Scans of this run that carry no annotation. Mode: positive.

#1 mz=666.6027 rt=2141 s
283.2610 64
309.2733 51
603.4221 3
620.4671 12
666.5945 100

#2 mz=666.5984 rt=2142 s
283.2661 47
309.2811 59
508.3631 3
648.6097 9
666.5978 100

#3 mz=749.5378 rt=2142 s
419.3147 21
548.3742 55
577.3466 12
675.5270 13
703.5231 13
749.5483 100

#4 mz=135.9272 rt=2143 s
50.0217 12
51.0283 14
65.0175 19
65.0424 92
68.9800 27
68.9850 7
77.0417 37
91.0560 22
92.0268 5
92.0486 8
93.0583 27
94.9021 9
106.0666 7
108.0048 7
109.0120 100
119.0349 7
120.0818 54
121.0894 41

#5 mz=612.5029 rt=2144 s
73.0488 8
221.0828 7
250.9846 17
267.0001 28
268.9987 25
281.0525 22
283.0461 29
327.9623 11
355.0717 54
356.0740 47
357.0666 100
400.9783 8
402.9646 8
402.9824 27
417.0294 14
567.5834 7
595.4573 12
595.4794 23

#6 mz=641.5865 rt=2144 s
283.2634 100
284.2579 40
284.2706 54
297.2701 8
349.8761 11

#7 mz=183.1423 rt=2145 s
56.9451 16
80.9742 37
80.9811 42
89.0420 42
96.9346 15
96.9430 5
97.9707 36
98.9859 77
105.0324 16
114.0501 11
115.0547 100
128.0475 35
129.0715 6
140.0494 55
155.0791 19
168.0667 37

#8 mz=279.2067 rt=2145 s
65.0406 4
77.0404 3
93.0350 3
121.0281 11
149.0233 100
171.0359 5
173.0505 6
183.0323 3
201.0464 46

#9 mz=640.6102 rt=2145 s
283.2628 100
283.2914 2
311.2947 2

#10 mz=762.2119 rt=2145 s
73.0524 34
281.0533 100
505.1094 45
762.2090 55

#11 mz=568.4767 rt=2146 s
133.0867 9
256.2652 12
282.2842 8
283.2639 48
284.2833 27
284.3010 100
311.2969 92
312.3320 35
551.4304 35
568.4758 18

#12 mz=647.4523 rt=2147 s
235.0507 22
283.2558 66
291.1144 8
441.2828 100
441.3074 21

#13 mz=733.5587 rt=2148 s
675.5199 12
733.5627 100

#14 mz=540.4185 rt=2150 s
147.0609 19
250.9914 16
256.2604 100
281.0419 26
283.2565 22
283.2762 18
284.3051 26
311.2820 9
311.2974 51
328.9743 19
330.9611 19
419.0154 43
419.0435 21
507.1186 47
538.8092 12

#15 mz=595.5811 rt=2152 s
88.0752 1
242.8486 5
283.2608 8
284.2655 20
310.3113 3
339.3422 26
595.5854 100

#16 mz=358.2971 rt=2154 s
174.0062 23
184.8925 24
340.3590 100
341.0932 66
341.1169 65

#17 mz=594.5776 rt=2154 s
283.2613 15
310.3101 2
311.3177 2
338.3460 25
594.5818 100

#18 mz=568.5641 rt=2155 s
88.0727 1
283.2659 7
284.2947 15
300.2804 1
302.3018 2
311.2927 16
312.3289 9
330.3378 1
550.5840 1
566.7664 1
568.5620 100

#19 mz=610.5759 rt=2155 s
73.0473 7
147.0689 3
221.0844 13
250.9614 5
265.0160 6
266.9972 27
281.0518 22
282.0530 3
326.9691 4
354.3355 6
355.0720 100
356.0793 5
384.9398 4
400.9860 18
415.0400 4
489.0543 2
577.1250 2
610.5671 4

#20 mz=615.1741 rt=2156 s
267.9929 3
268.0137 3
268.9947 14
284.0404 10
284.0539 16
329.9721 4
359.0695 8
360.0586 38
615.1695 100

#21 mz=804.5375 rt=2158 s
254.8246 6
413.2686 100
414.2692 78
787.4641 22

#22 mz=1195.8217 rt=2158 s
563.2241 5
564.2294 13
619.2842 5
620.2768 8
675.3475 3
676.3464 9
954.5251 7
1195.8163 100

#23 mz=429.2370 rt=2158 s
125.1301 10
321.2946 8
321.3192 25
338.3380 100
338.3582 4

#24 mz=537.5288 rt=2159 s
147.0655 12
148.0657 14
207.0295 10
221.0901 9
254.2455 8
266.0287 11
281.0525 31
281.2991 23
282.0465 52
282.2781 100
299.2952 8
299.3087 17
310.3035 12
326.9607 8
342.0043 14
416.0375 19
416.0505 9
504.1230 8

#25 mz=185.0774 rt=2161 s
57.9372 100
58.9451 29
66.0501 3
70.0644 7
74.9403 2
84.9437 6
84.9500 3
85.9414 4
98.9615 96
99.9680 22
102.9351 5
114.9550 23
115.9629 15
116.9770 4
126.9670 17
128.0493 4
167.0651 10

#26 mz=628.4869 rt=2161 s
89.0588 14
134.0595 32
136.0376 30
321.3197 33
373.2260 7
404.1129 96
404.1309 37
516.2425 100
516.2677 46

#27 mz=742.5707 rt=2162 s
133.0872 4
311.2899 82
469.3254 2
469.3590 4
551.4956 4
589.4374 3
707.5901 6
725.5392 19
725.5748 10
742.5618 100

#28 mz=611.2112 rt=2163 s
73.0491 10
147.0639 9
221.0824 24
222.0837 15
266.9983 37
267.9991 33
281.0515 28
282.0505 31
326.9647 8
327.9633 5
355.0676 46
356.0697 100
372.1010 6
400.9854 11
401.9815 21
416.0393 9
490.0618 5
578.1356 6

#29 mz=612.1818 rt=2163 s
73.0492 11
147.0655 10
221.0842 19
222.0870 9
223.0797 11
267.0011 30
268.0003 12
268.9962 34
281.0496 19
282.0492 9
283.0452 23
355.0699 49
356.0690 32
357.0668 92
400.9804 9
402.9815 23
417.0392 14
612.1783 100

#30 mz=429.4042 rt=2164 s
83.0839 8
135.1222 5
282.2805 10
321.2968 18
321.3159 11
338.3354 100
338.3560 42

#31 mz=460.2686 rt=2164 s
61.0309 2
81.0368 5
107.0861 8
119.0885 100
135.0797 39
281.1276 8
281.1459 3
415.2166 29

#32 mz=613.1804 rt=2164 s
221.0876 9
222.0897 11
223.0844 14
267.0030 16
268.0006 26
268.9959 26
269.9977 12
281.0541 11
282.0501 15
283.0488 14
355.0663 20
356.0730 58
357.0695 62
358.0688 53
402.9844 15
403.9902 14
418.0286 10
613.1785 100

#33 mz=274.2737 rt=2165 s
51.0255 1
57.0722 2
70.0648 4
72.0838 1
77.0413 4
88.0782 5
102.0927 1
106.0832 5
128.0666 2
133.0208 2
141.0669 1
152.0633 2
171.0370 4
173.0544 4
201.0450 43
203.0660 1
256.2662 12
274.2748 100

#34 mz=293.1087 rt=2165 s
51.0275 3
65.0405 8
91.0556 39
149.0210 12
201.0495 17
293.1097 100

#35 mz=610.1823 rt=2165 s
73.0496 8
147.0658 10
207.0341 4
221.0850 27
250.9706 5
265.0197 7
266.9998 49
281.0509 38
326.9666 10
339.0384 2
355.0707 100
371.1011 4
384.9528 4
400.9833 27
415.0358 9
489.0526 5
577.1342 5
610.1815 55

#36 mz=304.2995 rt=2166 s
53.0410 1
58.0666 10
70.0709 2
91.0557 47
113.0562 6
212.2359 48
304.3006 100

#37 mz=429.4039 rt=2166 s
69.0710 8
109.1058 4
121.0994 8
321.3094 27
321.3296 3
338.3316 100
338.3464 37

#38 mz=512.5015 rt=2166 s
57.0724 7
80.9508 6
255.2201 16
256.2639 79
283.2599 100

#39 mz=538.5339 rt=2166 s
265.0127 10
281.0513 57
281.2972 18
282.0291 8
282.0429 10
282.0535 37
282.2786 100
283.0499 76
283.2814 59
299.3052 8
326.9805 11
328.9541 33
328.9702 8
342.0223 11
417.0336 62
505.0957 31
521.1271 7
538.5283 54

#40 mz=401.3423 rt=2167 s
55.0579 6
81.0721 1
93.0724 1
95.0900 4
119.0834 1
159.0809 3
159.1182 3
161.1309 3
199.1472 2
211.1477 7
247.2334 4
365.3310 2
383.3212 16
383.3414 18
401.3456 100

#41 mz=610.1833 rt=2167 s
73.0487 9
147.0653 11
207.0292 4
221.0847 31
250.9688 4
265.0252 6
266.9993 49
281.0513 37
326.9692 11
355.0703 100
371.1053 3
384.9557 5
400.9831 25
415.0358 12
489.0415 3
489.0670 3
577.1258 3
610.1809 50

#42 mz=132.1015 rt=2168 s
56.0514 4
62.9296 48
69.0696 16
86.0979 100
90.9000 13

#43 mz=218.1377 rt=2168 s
55.0572 4
69.0364 6
70.0698 8
77.0426 5
81.0372 5
84.0835 32
86.0657 3
110.0950 4
112.0770 2
128.1062 15
156.1018 15
182.1147 12
200.1292 100
201.0449 3
218.1373 5

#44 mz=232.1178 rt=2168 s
70.0639 8
71.0495 11
83.0736 6
84.0831 9
112.0732 3
214.0986 34
232.1189 100

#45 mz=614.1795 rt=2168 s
73.0477 13
221.0863 18
222.0815 12
223.0803 12
267.0078 16
268.9989 24
269.9998 15
282.0542 16
283.0485 24
355.0745 12
356.0677 55
357.0629 91
358.0608 29
359.0614 55
402.9828 13
403.9755 13
416.0211 15
614.1726 100

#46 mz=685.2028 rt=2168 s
73.0515 12
147.0666 28
207.0289 27
207.0397 23
221.0850 48
222.0819 41
266.9940 36
267.0118 10
282.0613 17
341.0156 89
342.0197 84
355.0664 50
355.0865 11
356.0763 41
400.9953 16
429.0856 63
430.0893 100

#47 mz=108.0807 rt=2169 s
50.0204 18
51.0267 13
52.0218 8
52.0346 5
53.0416 3
63.0207 12
65.0415 100
66.0472 27
67.0427 20
67.0519 29
78.0354 40
79.0543 3
80.0494 42
81.0557 3
92.0503 66
93.0559 95
106.0665 15
108.0800 90

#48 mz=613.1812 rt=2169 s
221.0845 24
222.0856 16
223.0800 13
266.9977 23
268.0009 26
268.9947 22
281.0484 15
282.0504 18
283.0416 15
284.0447 14
355.0644 23
356.0674 60
357.0634 65
358.0642 77
402.9848 11
403.9729 13
418.0286 11
613.1817 100

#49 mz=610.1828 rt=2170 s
73.0490 11
147.0658 10
221.0839 33
250.9690 5
265.0212 6
266.9993 50
281.0506 43
285.0092 2
326.9658 12
339.0367 2
355.0687 100
371.0932 4
384.9500 6
400.9857 28
415.0349 13
489.0502 5
577.1134 5
610.1791 51

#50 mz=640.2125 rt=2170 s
133.0899 4
640.2096 100

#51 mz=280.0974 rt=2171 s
57.0753 3
66.0515 4
78.0439 6
93.0324 8
93.0403 4
94.0402 4
121.0258 12
129.0733 4
130.0693 4
149.0244 100
150.0274 84
172.0339 4
173.0488 4
174.0499 10
184.0386 4
201.0457 46
202.0482 63
280.1015 22

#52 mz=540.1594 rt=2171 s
149.0649 12
207.0363 21
209.0359 7
223.0588 7
225.0641 27
268.0170 11
281.0518 8
282.0488 22
283.0496 100
284.0428 11
284.0493 5
285.0466 46
328.9612 31
330.9620 9
343.0344 9
419.0386 10
506.0950 7
507.0860 15

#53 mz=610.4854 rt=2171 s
73.0486 8
147.0658 11
207.0345 3
221.0845 26
248.9899 3
250.9669 6
265.0172 7
266.9986 48
281.0502 34
311.2944 5
326.9691 11
353.9327 3
355.0683 100
371.0945 5
384.9566 4
400.9862 23
415.0316 9
489.0511 5

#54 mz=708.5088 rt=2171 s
383.1427 45
439.1797 3
439.2057 23
495.2346 18
495.2656 95
551.3093 20
551.3222 3
551.3436 43
607.4069 100
663.4328 49
663.4573 52
663.4853 11
708.5081 56

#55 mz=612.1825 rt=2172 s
73.0472 13
147.0642 9
221.0841 26
223.0863 9
267.0008 32
267.9971 14
268.9957 30
281.0490 26
283.0468 20
328.9673 8
355.0694 51
356.0685 34
357.0670 100
400.9852 9
401.9849 9
402.9780 25
417.0311 10
612.1752 91

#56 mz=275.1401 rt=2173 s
72.0877 12
88.0765 13
172.0308 12
173.0485 12
201.0480 26
202.0447 100
275.1436 38

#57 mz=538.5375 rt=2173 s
73.0460 9
147.0652 22
149.0668 11
207.0298 16
250.9821 10
265.0226 28
267.0246 19
281.0491 78
282.0504 55
282.2849 31
283.0483 100
283.2717 9
283.2865 28
328.9692 49
343.0270 16
417.0281 56
505.1105 40
521.1312 10

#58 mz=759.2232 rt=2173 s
147.0627 53
148.0670 4
281.0503 100
282.0486 39
282.0624 29
326.9664 39
327.9631 21
341.0254 21
342.0240 81
430.0941 9
430.1125 12
504.1102 20
639.6626 15

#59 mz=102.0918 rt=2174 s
58.0677 100
72.0814 6
74.0981 17

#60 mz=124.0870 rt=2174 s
51.0336 8
52.0216 6
57.9367 21
66.0341 3
78.0333 6
80.0561 6
81.0327 6
81.0592 3
83.0635 20
94.0342 20
96.0427 9
98.9599 7
99.9310 7
107.0670 7
124.0876 100

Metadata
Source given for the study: vinegar
Instrument: Agilent 5977B,  TripleTOF5600
Material: commercial vinegar
Project: Comprehensive Metabolomic Comparison of Five Cereal Vinegars Using Non-Targeted and Chemical Isotope Labeling LC-MS Analysis
